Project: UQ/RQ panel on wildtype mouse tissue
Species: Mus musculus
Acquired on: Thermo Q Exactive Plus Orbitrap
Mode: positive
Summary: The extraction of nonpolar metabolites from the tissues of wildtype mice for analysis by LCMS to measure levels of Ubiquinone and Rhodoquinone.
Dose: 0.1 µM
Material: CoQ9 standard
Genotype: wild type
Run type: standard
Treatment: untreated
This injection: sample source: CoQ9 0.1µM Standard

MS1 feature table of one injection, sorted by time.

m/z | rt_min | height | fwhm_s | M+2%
657.5 | 8.32 | 1.5e4 | 2 | -
641.6 | 8.32 | 1.1e4 | 2 | -
610.6 | 8.32 | 1.9e4 | 1 | -
757.6 | 8.32 | 1.1e4 | 4 | -
862.7 | 8.32 | 8.7e3 | 5 | -
743.5 | 8.32 | 8.4e3 | 1 | -
771.6 | 8.33 | 1.2e4 | 1 | -
833.6 | 8.33 | 8.7e3 | 1 | -
628.5 | 8.33 | 2.4e4 | 2 | -
696.7 | 8.34 | 3.0e4 | 2 | -
703.5 | 8.34 | 1.8e4 | 1 | -
619.5 | 8.34 | 1.5e4 | 1 | -
698.8 | 8.34 | 1.0e4 | 1 | -
618.6 | 8.34 | 9.7e3 | 2 | -
688.5 | 8.34 | 1.8e4 | 9 | -
877.7 | 8.34 | 1.2e4 | 2 | -
733.5 | 8.34 | 1.2e4 | 10 | -
641.6 | 8.34 | 9.9e3 | 1 | -
656.5 | 8.34 | 9.6e3 | 2 | -
765.5 | 8.34 | 9.6e3 | 6 | -
852.7 | 8.34 | 9.4e3 | 5 | -
798.6 | 8.34 | 8.7e3 | 3 | -
661.5 | 8.35 | 9.9e3 | 3 | -
912.2 | 8.35 | 8.7e3 | 2 | -
846.6 | 8.35 | 8.3e3 | 2 | -
696.6 | 8.35 | 2.9e4 | 1 | 29
628.5 | 8.35 | 2.6e4 | 1 | -
659.5 | 8.35 | 1.2e4 | 3 | -
646.8 | 8.36 | 1.5e4 | 2 | -
843.7 | 8.36 | 1.3e4 | 2 | -
975.8 | 8.36 | 8.7e3 | 3 | -
606.4 | 8.36 | 9.2e3 | 2 | -
857.7 | 8.36 | 2.4e4 | 2 | -
757.5 | 8.36 | 1.1e4 | 3 | -
829.6 | 8.36 | 1.1e4 | 3 | -
610.2 | 8.36 | 9.2e3 | 4 | -
877.7 | 8.37 | 1.3e4 | 4 | -
959.7 | 8.37 | 1.2e4 | 7 | -
630.8 | 8.37 | 2.0e4 | 11 | -
657.5 | 8.37 | 1.4e4 | 3 | -
646.8 | 8.37 | 1.4e4 | 1 | -
698.7 | 8.37 | 1.1e4 | 1 | -
833.5 | 8.37 | 1.1e4 | 11 | -
714.7 | 8.37 | 1.1e4 | 3 | -
682.8 | 8.37 | 9.6e3 | 3 | -
641.6 | 8.37 | 8.8e3 | 1 | -
696.6 | 8.38 | 2.4e4 | 1 | -
610.6 | 8.38 | 2.2e4 | 3 | -
833.6 | 8.38 | 1.2e4 | 3 | -
668.6 | 8.38 | 3.3e4 | 2 | -
766.7 | 8.38 | 1.4e4 | 1 | -
646.8 | 8.38 | 1.2e4 | 1 | -
700.5 | 8.38 | 8.5e3 | 4 | -
698.8 | 8.38 | 1.3e4 | 1 | -
771.6 | 8.38 | 1.3e4 | 3 | -
656.5 | 8.38 | 1.1e4 | 2 | -
878.7 | 8.38 | 9.5e3 | 2 | -
696.6 | 8.39 | 2.7e4 | 1 | -
888.7 | 8.39 | 1.3e4 | 7 | -
662.7 | 8.39 | 9.3e3 | 4 | -
643.5 | 8.39 | 8.8e3 | 3 | -
668.6 | 8.40 | 3.6e4 | 2 | -
628.5 | 8.40 | 2.3e4 | 2 | -
849.6 | 8.40 | 1.1e4 | 14 | -
843.7 | 8.40 | 1.2e4 | 3 | -
951.3 | 8.40 | 8.4e3 | 2 | -
771.6 | 8.40 | 9.7e3 | 1 | -
642.5 | 8.40 | 1.9e4 | 10 | -
604.6 | 8.40 | 1.8e4 | 1 | -
757.6 | 8.40 | 1.1e4 | 2 | -
798.6 | 8.40 | 9.6e3 | 5 | -
758.6 | 8.41 | 9.9e3 | 11 | -
970.7 | 8.41 | 9.3e3 | 4 | -
646.7 | 8.41 | 1.2e4 | 2 | -
757.6 | 8.41 | 1.1e4 | 1 | -
857.7 | 8.42 | 2.4e4 | 2 | -
629.5 | 8.42 | 1.8e4 | 2 | -
714.7 | 8.42 | 1.2e4 | 3 | -
960.7 | 8.42 | 9.4e3 | 1 | -
782.7 | 8.42 | 8.9e3 | 8 | -
668.6 | 8.42 | 3.6e4 | 1 | -
638.6 | 8.42 | 2.2e4 | 3 | -
840.7 | 8.42 | 1.7e4 | 10 | -
659.5 | 8.42 | 1.3e4 | 2 | -
661.5 | 8.42 | 1.2e4 | 5 | -
656.5 | 8.42 | 9.5e3 | 2 | -
628.5 | 8.42 | 2.4e4 | 2 | -
646.8 | 8.42 | 1.6e4 | 2 | -
698.8 | 8.42 | 1.4e4 | 2 | -
843.7 | 8.42 | 1.2e4 | 1 | -
662.7 | 8.42 | 1.0e4 | 2 | -
862.6 | 8.42 | 9.4e3 | 5 | -
645.5 | 8.43 | 1.7e4 | 13 | -
641.5 | 8.43 | 1.5e4 | 2 | -
642.5 | 8.43 | 1.5e4 | 2 | -
829.6 | 8.43 | 1.4e4 | 5 | -
877.7 | 8.43 | 1.2e4 | 4 | -
975.8 | 8.43 | 1.0e4 | 7 | -
764.6 | 8.43 | 9.5e3 | 2 | -
610.2 | 8.43 | 8.6e3 | 1 | -
714.5 | 8.43 | 8.2e3 | 3 | -
681.5 | 8.43 | 3.4e4 | 23 | -
628.5 | 8.43 | 2.2e4 | 1 | -
698.8 | 8.43 | 1.1e4 | 1 | -
833.5 | 8.44 | 9.5e3 | 3 | -
610.2 | 8.44 | 9.0e3 | 1 | -
641.4 | 8.44 | 2.0e4 | 3 | -
662.7 | 8.44 | 1.2e4 | 2 | -
817.6 | 8.44 | 9.7e3 | 3 | -
656.5 | 8.44 | 9.4e3 | 1 | -
613.6 | 8.44 | 3.1e4 | 4 | -
610.6 | 8.44 | 2.5e4 | 3 | -
857.7 | 8.44 | 2.4e4 | 2 | -
657.5 | 8.44 | 2.0e4 | 5 | -
771.6 | 8.44 | 1.6e4 | 3 | -
888.7 | 8.44 | 1.5e4 | 3 | -
617.5 | 8.44 | 1.3e4 | 5 | -
729.4 | 8.44 | 1.0e4 | 15 | -
648.8 | 8.44 | 9.7e3 | 11 | -
845.6 | 8.44 | 9.7e3 | 4 | -
850.7 | 8.44 | 9.4e3 | 6 | -
618.6 | 8.44 | 9.0e3 | 2 | -
853.7 | 8.44 | 8.6e3 | 6 | -
641.6 | 8.44 | 8.6e3 | 2 | -
668.6 | 8.44 | 4.0e4 | 1 | -
791.6 | 8.44 | 9.4e3 | 13 | -
643.5 | 8.44 | 8.1e3 | 7 | -
644.5 | 8.45 | 2.6e4 | 33 | -
633.6 | 8.45 | 1.4e4 | 3 | -
687.5 | 8.45 | 1.3e4 | 2 | -
700.6 | 8.45 | 9.0e3 | 2 | -
697.6 | 8.45 | 1.3e4 | 1 | -
630.8 | 8.45 | 2.0e4 | 13 | -
773.6 | 8.45 | 1.7e4 | 2 | -
888.7 | 8.45 | 1.3e4 | 1 | -
964.7 | 8.45 | 9.9e3 | 4 | -
757.6 | 8.45 | 1.2e4 | 2 | -
714.7 | 8.45 | 1.0e4 | 5 | -
875.7 | 8.45 | 9.6e3 | 1 | -
826.6 | 8.45 | 9.1e3 | 5 | -
656.5 | 8.45 | 8.8e3 | 1 | -
638.6 | 8.46 | 2.1e4 | 3 | -
772.6 | 8.46 | 9.6e3 | 3 | -
659.5 | 8.46 | 1.4e4 | 3 | -
971.7 | 8.46 | 1.0e4 | 4 | -
852.7 | 8.46 | 8.2e3 | 2 | -
719.5 | 8.46 | 9.8e3 | 3 | -
962.7 | 8.46 | 9.4e3 | 11 | -
678.6 | 8.46 | 3.5e4 | 1 | -
668.6 | 8.46 | 3.2e4 | 1 | -
646.8 | 8.47 | 1.2e4 | 2 | -
877.7 | 8.47 | 1.2e4 | 2 | -
804.6 | 8.47 | 8.1e3 | 3 | -
668.6 | 8.47 | 3.2e4 | 1 | -
610.6 | 8.47 | 2.1e4 | 3 | -
661.5 | 8.47 | 1.3e4 | 3 | -
696.7 | 8.48 | 2.6e4 | 2 | -
628.5 | 8.48 | 2.4e4 | 5 | -
771.6 | 8.48 | 1.3e4 | 2 | -
662.7 | 8.48 | 1.2e4 | 5 | -
717.5 | 8.48 | 1.1e4 | 6 | -
846.6 | 8.48 | 1.0e4 | 12 | -
833.6 | 8.48 | 8.5e3 | 2 | -
779.6 | 8.48 | 8.3e3 | 4 | -
704.5 | 8.48 | 1.1e4 | 4 | -
656.5 | 8.48 | 8.2e3 | 2 | -
610.7 | 8.48 | 2.2e4 | 1 | -
766.7 | 8.48 | 1.4e4 | 1 | -
843.7 | 8.48 | 1.3e4 | 3 | -
682.8 | 8.48 | 9.3e3 | 4 | -
826.6 | 8.48 | 8.9e3 | 13 | -
757.5 | 8.48 | 8.3e3 | 3 | -
613.6 | 8.48 | 2.6e4 | 1 | -
795.6 | 8.48 | 1.0e4 | 2 | -
833.6 | 8.48 | 8.8e3 | 4 | -
857.7 | 8.49 | 1.9e4 | 2 | -
807.6 | 8.49 | 1.1e4 | 5 | -
638.6 | 8.49 | 2.1e4 | 1 | -
605.4 | 8.49 | 1.2e4 | 1 | -
657.5 | 8.49 | 1.4e4 | 1 | -
782.7 | 8.49 | 9.7e3 | 6 | -
642.5 | 8.50 | 1.5e4 | 5 | -
790.6 | 8.50 | 9.0e3 | 4 | -
613.6 | 8.50 | 2.6e4 | 1 | -
829.6 | 8.50 | 1.1e4 | 2 | -
820.6 | 8.50 | 9.1e3 | 1 | -
639.6 | 8.50 | 1.0e4 | 3 | -
857.6 | 8.51 | 2.0e4 | 1 | -
629.5 | 8.51 | 1.6e4 | 5 | -
771.6 | 8.51 | 1.0e4 | 2 | -
657.5 | 8.51 | 1.4e4 | 2 | -
638.6 | 8.51 | 2.5e4 | 3 | -
697.6 | 8.51 | 1.5e4 | 1 | -
780.6 | 8.51 | 9.1e3 | 2 | -
704.5 | 8.51 | 9.4e3 | 3 | -
668.6 | 8.52 | 3.4e4 | 1 | -
773.6 | 8.52 | 1.8e4 | 1 | -
888.7 | 8.52 | 1.2e4 | 6 | -
659.5 | 8.52 | 1.3e4 | 4 | -
610.2 | 8.52 | 1.0e4 | 5 | -
704.4 | 8.53 | 1.0e4 | 26 | -
877.7 | 8.53 | 1.0e4 | 2 | -
975.8 | 8.53 | 8.7e3 | 2 | -
696.7 | 8.53 | 2.8e4 | 3 | -
698.8 | 8.53 | 1.2e4 | 1 | -
714.7 | 8.53 | 1.1e4 | 2 | -
757.6 | 8.53 | 1.0e4 | 2 | -
771.6 | 8.53 | 1.0e4 | 2 | -
611.6 | 8.53 | 9.5e3 | 1 | -
853.7 | 8.53 | 8.2e3 | 1 | -
668.6 | 8.54 | 3.5e4 | 1 | -
639.4 | 8.54 | 2.6e4 | 5 | -
791.6 | 8.54 | 1.0e4 | 3 | -
658.5 | 8.54 | 2.0e4 | 33 | -
628.5 | 8.54 | 2.2e4 | 2 | -
782.7 | 8.54 | 9.8e3 | 4 | -
661.5 | 8.54 | 1.1e4 | 4 | -
906.8 | 8.54 | 1.0e4 | 4 | -
657.5 | 8.55 | 1.6e4 | 1 | -
696.6 | 8.55 | 2.6e4 | 1 | -
857.7 | 8.55 | 2.1e4 | 4 | -
757.6 | 8.55 | 1.2e4 | 2 | -
849.6 | 8.55 | 9.3e3 | 3 | -
843.7 | 8.55 | 1.2e4 | 2 | -
684.4 | 8.55 | 1.0e4 | 5 | -
610.7 | 8.56 | 1.7e4 | 1 | -
714.7 | 8.56 | 1.1e4 | 2 | -
773.6 | 8.56 | 1.8e4 | 4 | -
829.6 | 8.56 | 1.1e4 | 2 | -
682.8 | 8.56 | 9.8e3 | 3 | -
971.7 | 8.56 | 9.1e3 | 2 | -
970.7 | 8.56 | 8.6e3 | 2 | -
801.6 | 8.56 | 2.1e4 | 3 | -
833.6 | 8.56 | 1.2e4 | 2 | -
771.6 | 8.56 | 1.2e4 | 2 | -
888.7 | 8.56 | 1.1e4 | 2 | -
798.6 | 8.56 | 9.7e3 | 3 | -
656.5 | 8.56 | 8.7e3 | 3 | -
639.6 | 8.56 | 8.5e3 | 2 | -
662.7 | 8.57 | 1.2e4 | 3 | -
798.7 | 8.57 | 9.8e3 | 2 | -
899.7 | 8.57 | 2.4e4 | 21 | -
659.5 | 8.57 | 1.4e4 | 3 | -
766.8 | 8.57 | 9.6e3 | 7 | -
845.6 | 8.57 | 8.8e3 | 14 | -
696.7 | 8.57 | 2.8e4 | 3 | -
853.7 | 8.57 | 1.1e4 | 1 | -
843.7 | 8.57 | 1.0e4 | 4 | -
682.8 | 8.57 | 9.6e3 | 1 | -
730.7 | 8.58 | 1.0e4 | 7 | -
639.6 | 8.58 | 1.0e4 | 1 | -
668.6 | 8.58 | 3.6e4 | 2 | -
649.5 | 8.58 | 2.5e4 | 66 | -
610.6 | 8.58 | 2.2e4 | 5 | -
857.6 | 8.58 | 1.7e4 | 1 | -
642.5 | 8.58 | 1.5e4 | 3 | -
604.6 | 8.58 | 2.2e4 | 1 | -
657.5 | 8.58 | 1.8e4 | 3 | -
646.7 | 8.58 | 1.3e4 | 1 | -
689.5 | 8.58 | 1.0e4 | 5 | -
975.7 | 8.58 | 1.0e4 | 1 | -
790.6 | 8.58 | 8.8e3 | 7 | -
668.6 | 8.59 | 3.3e4 | 2 | -
628.5 | 8.59 | 2.1e4 | 3 | -
780.6 | 8.59 | 9.1e3 | 18 | -
877.7 | 8.59 | 1.3e4 | 6 | -
772.6 | 8.59 | 8.9e3 | 12 | -
638.6 | 8.60 | 2.2e4 | 4 | -
641.5 | 8.60 | 1.2e4 | 2 | -
771.6 | 8.60 | 9.3e3 | 2 | -
700.5 | 8.60 | 9.5e3 | 5 | -
698.8 | 8.60 | 9.3e3 | 2 | -
703.5 | 8.61 | 1.8e4 | 1 | -
646.7 | 8.61 | 1.4e4 | 1 | -
641.6 | 8.61 | 9.8e3 | 2 | -
696.6 | 8.61 | 2.7e4 | 1 | -
815.6 | 8.61 | 1.5e4 | 6 | -
661.5 | 8.61 | 1.3e4 | 5 | -
682.8 | 8.61 | 1.1e4 | 3 | -
618.6 | 8.61 | 9.5e3 | 1 | -
743.5 | 8.61 | 8.7e3 | 5 | -
798.7 | 8.61 | 8.3e3 | 1 | -
716.7 | 8.61 | 8.2e3 | 3 | -
610.6 | 8.61 | 2.5e4 | 3 | -
857.7 | 8.61 | 2.1e4 | 4 | -
629.5 | 8.61 | 1.8e4 | 10 | -
859.7 | 8.61 | 1.5e4 | 11 | -
829.6 | 8.61 | 1.3e4 | 1 | -
843.7 | 8.61 | 1.2e4 | 3 | -
714.7 | 8.61 | 1.2e4 | 2 | -
771.6 | 8.61 | 1.0e4 | 2 | -
794.6 | 8.61 | 9.1e3 | 3 | -
657.5 | 8.62 | 2.0e4 | 1 | -
632.7 | 8.62 | 1.7e4 | 1 | -
642.5 | 8.62 | 1.6e4 | 6 | -
827.6 | 8.62 | 1.6e4 | 5 | -
930.7 | 8.62 | 1.5e4 | 7 | -
601.5 | 8.62 | 1.3e4 | 2 | -
964.7 | 8.62 | 9.0e3 | 3 | -
906.8 | 8.62 | 1.2e4 | 9 | -
645.5 | 8.62 | 8.3e3 | 2 | -
888.8 | 8.62 | 1.1e4 | 2 | -
829.6 | 8.62 | 1.2e4 | 1 | -
639.6 | 8.62 | 1.0e4 | 6 | -
643.5 | 8.62 | 9.7e3 | 4 | -
606.4 | 8.63 | 1.1e4 | 2 | -
738.5 | 8.63 | 9.7e3 | 3 | -
657.5 | 8.63 | 1.2e4 | 2 | -
874.7 | 8.63 | 8.7e3 | 3 | -
668.6 | 8.63 | 3.3e4 | 2 | -
638.6 | 8.63 | 2.1e4 | 1 | -
698.8 | 8.63 | 9.9e3 | 2 | -
614.8 | 8.64 | 1.6e4 | 3 | -
829.6 | 8.64 | 1.0e4 | 1 | -
782.7 | 8.64 | 9.4e3 | 3 | -
689.5 | 8.64 | 9.1e3 | 2 | -
791.6 | 8.64 | 8.5e3 | 3 | -
659.5 | 8.64 | 1.3e4 | 3 | -
833.6 | 8.65 | 1.1e4 | 5 | -
757.6 | 8.65 | 1.1e4 | 2 | -
844.7 | 8.65 | 9.7e3 | 8 | -
771.6 | 8.65 | 9.4e3 | 2 | -
696.7 | 8.65 | 2.7e4 | 2 | -
628.5 | 8.65 | 2.1e4 | 3 | -
627.5 | 8.65 | 8.2e3 | 7 | -
833.4 | 8.65 | 1.1e4 | 17 | -
700.5 | 8.65 | 1.1e4 | 2 | -
807.6 | 8.65 | 9.8e3 | 4 | -
620.4 | 8.65 | 4.2e4 | 4 | -
613.6 | 8.65 | 3.0e4 | 2 | -
857.7 | 8.65 | 2.4e4 | 2 | -
757.6 | 8.65 | 1.3e4 | 1 | -
877.7 | 8.65 | 9.7e3 | 3 | -
831.6 | 8.65 | 9.7e3 | 14 | -
682.8 | 8.65 | 9.4e3 | 2 | -
618.6 | 8.65 | 8.7e3 | 1 | -
656.5 | 8.65 | 8.7e3 | 2 | -
962.7 | 8.65 | 8.4e3 | 2 | -
684.4 | 8.66 | 1.0e4 | 3 | -
641.4 | 8.66 | 1.8e4 | 5 | -
696.6 | 8.66 | 2.1e4 | 1 | -
657.5 | 8.67 | 1.5e4 | 2 | -
662.7 | 8.67 | 1.3e4 | 2 | -
656.5 | 8.67 | 9.5e3 | 2 | -
668.6 | 8.67 | 3.1e4 | 2 | -
659.5 | 8.67 | 1.3e4 | 1 | -
757.5 | 8.67 | 1.1e4 | 3 | -
846.6 | 8.67 | 9.2e3 | 4 | -
643.5 | 8.67 | 8.9e3 | 6 | -
843.7 | 8.68 | 1.4e4 | 2 | -
771.6 | 8.68 | 1.0e4 | 4 | -
731.6 | 8.68 | 8.3e3 | 2 | -
696.6 | 8.68 | 2.4e4 | 1 | -
817.6 | 8.68 | 9.0e3 | 6 | -
703.5 | 8.68 | 1.7e4 | 1 | -
975.8 | 8.68 | 8.7e3 | 12 | -
610.2 | 8.69 | 1.0e4 | 2 | -
760.9 | 8.69 | 8.3e3 | 36 | -
857.7 | 8.69 | 2.3e4 | 1 | -
645.5 | 8.69 | 1.5e4 | 7 | -
659.5 | 8.69 | 1.4e4 | 3 | -
641.6 | 8.69 | 1.0e4 | 1 | -
971.7 | 8.69 | 9.1e3 | 12 | -
703.5 | 8.69 | 8.7e3 | 5 | -
696.6 | 8.69 | 2.3e4 | 1 | -
638.6 | 8.69 | 2.2e4 | 2 | -
610.6 | 8.69 | 2.2e4 | 4 | -
628.5 | 8.69 | 2.1e4 | 1 | -
646.8 | 8.69 | 1.6e4 | 1 | -
840.7 | 8.69 | 1.5e4 | 7 | -
657.5 | 8.69 | 1.3e4 | 1 | -
662.7 | 8.69 | 9.4e3 | 1 | -
833.6 | 8.69 | 1.0e4 | 5 | -
706.5 | 8.69 | 9.7e3 | 3 | -
877.7 | 8.69 | 9.7e3 | 6 | -
668.6 | 8.70 | 3.5e4 | 2 | -
672.5 | 8.70 | 1.9e4 | 38 | -
773.6 | 8.70 | 1.3e4 | 1 | -
610.7 | 8.70 | 2.0e4 | 1 | -
829.6 | 8.70 | 1.2e4 | 1 | -
667.6 | 8.70 | 9.2e3 | 9 | -
771.6 | 8.70 | 9.0e3 | 1 | -
852.7 | 8.70 | 8.5e3 | 5 | -
857.6 | 8.70 | 2.4e4 | 1 | -
818.6 | 8.70 | 9.0e3 | 3 | -
684.4 | 8.70 | 8.9e3 | 4 | -
964.7 | 8.70 | 8.3e3 | 1 | -
661.5 | 8.71 | 1.4e4 | 2 | -
620.4 | 8.71 | 4.2e4 | 7 | -
628.5 | 8.71 | 2.4e4 | 4 | -
668.6 | 8.72 | 3.1e4 | 1 | -
638.6 | 8.72 | 2.1e4 | 1 | -
714.7 | 8.72 | 1.2e4 | 2 | -
771.5 | 8.72 | 8.2e3 | 1 | -
657.5 | 8.72 | 1.6e4 | 3 | -
642.5 | 8.72 | 1.5e4 | 2 | -
646.7 | 8.72 | 1.1e4 | 2 | -
828.6 | 8.73 | 1.1e4 | 3 | -
970.7 | 8.73 | 9.6e3 | 18 | -
829.6 | 8.73 | 9.4e3 | 2 | -
